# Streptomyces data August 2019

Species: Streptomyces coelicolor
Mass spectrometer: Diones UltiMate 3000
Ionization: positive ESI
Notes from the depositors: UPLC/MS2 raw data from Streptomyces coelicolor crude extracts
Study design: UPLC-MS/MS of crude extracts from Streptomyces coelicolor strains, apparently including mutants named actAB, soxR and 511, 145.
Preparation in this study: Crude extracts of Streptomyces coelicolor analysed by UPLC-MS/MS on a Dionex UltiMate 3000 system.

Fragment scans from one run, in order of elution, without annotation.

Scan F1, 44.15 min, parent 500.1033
mz:482.0896 ab:100
mz:436.0844 ab:96
mz:422.0679 ab:61
mz:440.0779 ab:30
mz:412.0844 ab:25
mz:464.0767 ab:13
mz:438.0998 ab:9
mz:322.6725 ab:6
mz:127.1248 ab:5
mz:114.9827 ab:5

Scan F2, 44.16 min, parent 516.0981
mz:498.0833 ab:100
mz:516.0964 ab:45
mz:438.0630 ab:43
mz:452.0771 ab:27
mz:428.0763 ab:10
mz:430.0914 ab:6
mz:454.0916 ab:6
mz:391.0244 ab:6
mz:412.0844 ab:5
mz:480.0725 ab:5
mz:69.0346 ab:5
mz:375.1161 ab:5
mz:270.0429 ab:5
mz:114.0759 ab:5

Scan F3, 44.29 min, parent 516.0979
mz:498.0838 ab:100
mz:516.0953 ab:47
mz:438.0637 ab:43
mz:452.0777 ab:23
mz:428.0785 ab:22
mz:456.0753 ab:21
mz:451.0414 ab:8
mz:310.8442 ab:4

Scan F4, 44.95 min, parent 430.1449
mz:327.1146 ab:100
mz:259.0886 ab:91
mz:218.0633 ab:29
mz:287.0844 ab:22
mz:69.0342 ab:20
mz:178.0326 ab:9
mz:244.0797 ab:8
mz:136.0390 ab:8
mz:220.0802 ab:7
mz:409.9826 ab:7
mz:259.1111 ab:6
mz:87.9796 ab:6
mz:160.0833 ab:6
mz:244.9487 ab:6

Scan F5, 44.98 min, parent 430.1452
mz:259.0891 ab:100
mz:327.1143 ab:97
mz:218.0631 ab:38
mz:136.0393 ab:22
mz:287.0849 ab:11
mz:193.0603 ab:10
mz:69.0341 ab:9
mz:178.0315 ab:7
mz:308.0340 ab:6
mz:83.1105 ab:6
mz:60.9012 ab:5

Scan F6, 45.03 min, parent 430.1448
mz:327.1145 ab:100
mz:259.0896 ab:79
mz:218.0630 ab:26
mz:69.0343 ab:12
mz:136.0393 ab:11
mz:287.0839 ab:10
mz:220.0800 ab:9
mz:412.1661 ab:7
mz:178.0325 ab:7
mz:333.0975 ab:7
mz:225.9796 ab:6
mz:176.0512 ab:6
mz:117.1220 ab:6
mz:97.9129 ab:5

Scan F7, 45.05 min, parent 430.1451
mz:327.1151 ab:100
mz:259.0891 ab:74
mz:218.0631 ab:17
mz:69.0342 ab:17
mz:287.0836 ab:16
mz:136.0389 ab:16
mz:220.0780 ab:7
mz:178.0321 ab:6
mz:193.0617 ab:6
mz:284.0745 ab:6
mz:64.0443 ab:4
mz:138.9464 ab:4
mz:65.9039 ab:4

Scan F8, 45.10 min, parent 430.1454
mz:327.1148 ab:100
mz:259.0894 ab:98
mz:218.0626 ab:30
mz:287.0837 ab:29
mz:69.0341 ab:20
mz:136.0390 ab:17
mz:220.0780 ab:14
mz:259.0589 ab:8
mz:259.0538 ab:7
mz:178.0322 ab:7
mz:165.0656 ab:6
mz:416.0322 ab:5
mz:177.0932 ab:5
mz:257.1108 ab:4

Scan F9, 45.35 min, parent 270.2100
mz:198.1845 ab:100
mz:253.1790 ab:41
mz:225.1846 ab:38
mz:252.1963 ab:19
mz:152.1065 ab:17
mz:224.2011 ab:15
mz:175.1484 ab:6
mz:235.1700 ab:6
mz:95.0863 ab:5
mz:175.0740 ab:5
mz:121.1016 ab:4
mz:133.1004 ab:4
mz:85.0653 ab:4
mz:234.1851 ab:4

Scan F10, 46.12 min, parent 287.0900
mz:241.0962 ab:100
mz:120.0807 ab:64
mz:287.0899 ab:18
mz:269.0807 ab:14
mz:223.0874 ab:7
mz:140.0342 ab:4
mz:243.0650 ab:4
mz:225.0547 ab:4
mz:157.0229 ab:2
mz:246.9660 ab:2
mz:175.1346 ab:2
mz:159.1359 ab:2

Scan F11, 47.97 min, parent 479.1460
mz:217.0485 ab:100
mz:161.0704 ab:93
mz:301.0693 ab:84
mz:353.0636 ab:67
mz:443.1252 ab:18
mz:259.0594 ab:15
mz:229.0605 ab:10
mz:189.0541 ab:8
mz:405.2076 ab:8
mz:425.1038 ab:8
mz:162.0785 ab:7
mz:344.0149 ab:6
mz:106.0549 ab:6
mz:314.2936 ab:6

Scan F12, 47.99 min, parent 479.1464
mz:217.0485 ab:100
mz:161.0704 ab:85
mz:301.0692 ab:74
mz:353.0656 ab:48
mz:259.0601 ab:10
mz:443.1232 ab:9
mz:162.0787 ab:7
mz:229.0605 ab:7
mz:335.0589 ab:7
mz:283.0611 ab:6
mz:189.0551 ab:6
mz:230.1549 ab:5
mz:425.1137 ab:5
mz:446.4833 ab:5

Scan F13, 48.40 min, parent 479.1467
mz:161.0704 ab:100
mz:193.0490 ab:22
mz:301.0687 ab:18
mz:229.0603 ab:13
mz:151.0389 ab:12
mz:217.0497 ab:10
mz:269.0920 ab:10
mz:271.0699 ab:5
mz:259.0598 ab:4
mz:179.0345 ab:3
mz:241.0961 ab:3
mz:400.0596 ab:3
mz:434.0064 ab:3
mz:396.9726 ab:3

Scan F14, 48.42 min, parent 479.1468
mz:161.0704 ab:100
mz:301.0708 ab:19
mz:193.0491 ab:16
mz:217.0497 ab:14
mz:151.0391 ab:14
mz:269.0918 ab:8
mz:243.0760 ab:5
mz:271.0696 ab:5
mz:259.0573 ab:4
mz:225.1019 ab:4
mz:186.1529 ab:4
mz:151.1617 ab:3
mz:152.1676 ab:3
mz:85.9562 ab:3

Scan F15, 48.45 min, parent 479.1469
mz:161.0703 ab:100
mz:193.0482 ab:19
mz:301.0697 ab:18
mz:269.0911 ab:17
mz:151.0390 ab:15
mz:217.0488 ab:11
mz:271.0713 ab:6
mz:229.0611 ab:6
mz:259.0598 ab:5

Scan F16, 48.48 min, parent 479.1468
mz:161.0706 ab:100
mz:229.0604 ab:13
mz:301.0698 ab:13
mz:193.0489 ab:12
mz:269.0919 ab:12
mz:151.0386 ab:9
mz:217.0497 ab:8
mz:243.0765 ab:7
mz:253.0601 ab:6
mz:150.1546 ab:6
mz:316.3129 ab:6
mz:349.0709 ab:6
mz:270.9163 ab:6
mz:69.0075 ab:5

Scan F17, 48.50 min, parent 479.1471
mz:161.0704 ab:100
mz:193.0496 ab:15
mz:269.0913 ab:12
mz:229.0604 ab:10
mz:217.0489 ab:10
mz:473.4626 ab:9
mz:301.0701 ab:9
mz:342.1013 ab:8
mz:225.1021 ab:7
mz:473.1581 ab:7
mz:198.8734 ab:7
mz:271.0688 ab:7
mz:53.9854 ab:6
mz:60.9755 ab:5

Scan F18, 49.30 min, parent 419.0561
mz:355.0109 ab:100
mz:373.0214 ab:71
mz:391.0330 ab:48
mz:329.0317 ab:27
mz:337.0034 ab:7
mz:307.8241 ab:4
mz:253.7644 ab:4
mz:110.0698 ab:4
mz:56.9260 ab:3

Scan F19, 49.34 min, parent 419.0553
mz:355.0112 ab:100
mz:373.0216 ab:80
mz:391.0328 ab:49
mz:329.0331 ab:19
mz:318.9918 ab:12
mz:337.0025 ab:12
mz:347.0432 ab:9
mz:311.0229 ab:5
mz:149.0239 ab:4
mz:121.0166 ab:2
mz:134.9377 ab:2
mz:136.1429 ab:2
mz:211.7925 ab:2

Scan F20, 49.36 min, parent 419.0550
mz:355.0112 ab:100
mz:373.0215 ab:86
mz:391.0320 ab:42
mz:329.0322 ab:18
mz:336.9997 ab:10
mz:347.0426 ab:9
mz:318.9910 ab:9
mz:149.0235 ab:2
mz:371.8226 ab:2

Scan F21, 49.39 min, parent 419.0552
mz:355.0107 ab:100
mz:373.0216 ab:83
mz:391.0323 ab:49
mz:329.0323 ab:18
mz:337.0028 ab:9
mz:318.9918 ab:9
mz:347.0432 ab:5
mz:311.0215 ab:4

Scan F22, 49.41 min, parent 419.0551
mz:355.0113 ab:100
mz:373.0217 ab:78
mz:391.0326 ab:45
mz:329.0309 ab:19
mz:337.0021 ab:11
mz:347.0426 ab:10
mz:318.9898 ab:6
mz:311.0229 ab:5
mz:355.0537 ab:5
mz:209.0439 ab:4

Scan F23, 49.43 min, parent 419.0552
mz:355.0109 ab:100
mz:373.0223 ab:80
mz:391.0320 ab:36
mz:329.0316 ab:16
mz:337.0023 ab:14
mz:318.9903 ab:11
mz:311.0217 ab:10
mz:347.0424 ab:5
mz:235.2056 ab:3
mz:168.0955 ab:3
mz:209.0447 ab:3
mz:369.8502 ab:3
mz:72.9947 ab:2

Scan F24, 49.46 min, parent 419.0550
mz:355.0110 ab:100
mz:373.0209 ab:83
mz:391.0323 ab:51
mz:329.0331 ab:26
mz:311.0206 ab:12
mz:347.0424 ab:8
mz:336.9993 ab:7
mz:318.9935 ab:5
mz:121.8431 ab:3
mz:57.9439 ab:3
mz:339.7876 ab:3
mz:149.0222 ab:3
mz:50.0161 ab:3

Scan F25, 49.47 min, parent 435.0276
mz:370.9837 ab:100
mz:375.9888 ab:99
mz:352.9732 ab:54
mz:393.9999 ab:27
mz:388.9916 ab:14
mz:331.9982 ab:7
mz:334.9627 ab:6
mz:175.0845 ab:4
mz:144.0473 ab:4

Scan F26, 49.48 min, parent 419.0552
mz:355.0110 ab:100
mz:373.0214 ab:71
mz:391.0323 ab:44
mz:329.0314 ab:20
mz:337.0010 ab:5
mz:311.0208 ab:5
mz:347.0424 ab:5
mz:318.9880 ab:4
mz:149.0229 ab:4
mz:209.0438 ab:4
mz:226.8076 ab:3
mz:233.7581 ab:3
mz:89.8924 ab:3
mz:137.0780 ab:3

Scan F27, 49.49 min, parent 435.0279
mz:370.9834 ab:100
mz:375.9886 ab:86
mz:352.9736 ab:51
mz:388.9943 ab:27
mz:393.9994 ab:26
mz:334.9615 ab:7
mz:331.9997 ab:7
mz:368.0258 ab:5
mz:350.0083 ab:5
mz:102.1186 ab:4
mz:308.9803 ab:4
mz:78.9955 ab:4
mz:102.0398 ab:4

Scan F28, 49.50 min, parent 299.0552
mz:283.0493 ab:100
mz:217.0486 ab:10
mz:281.0425 ab:8
mz:255.0560 ab:5
mz:259.0594 ab:2
mz:299.0554 ab:1

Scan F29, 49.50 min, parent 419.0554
mz:355.0104 ab:100
mz:373.0219 ab:74
mz:391.0321 ab:45
mz:329.0323 ab:15
mz:337.0023 ab:12
mz:318.9890 ab:7
mz:347.0419 ab:5
mz:311.0225 ab:4
mz:209.0440 ab:4
mz:416.7736 ab:3
mz:368.3893 ab:3
mz:95.0624 ab:3
mz:378.4661 ab:3
mz:308.1534 ab:3

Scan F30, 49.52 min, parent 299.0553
mz:283.0497 ab:100
mz:217.0483 ab:11
mz:281.0432 ab:7
mz:255.0559 ab:3
mz:227.0589 ab:1
mz:172.9546 ab:1
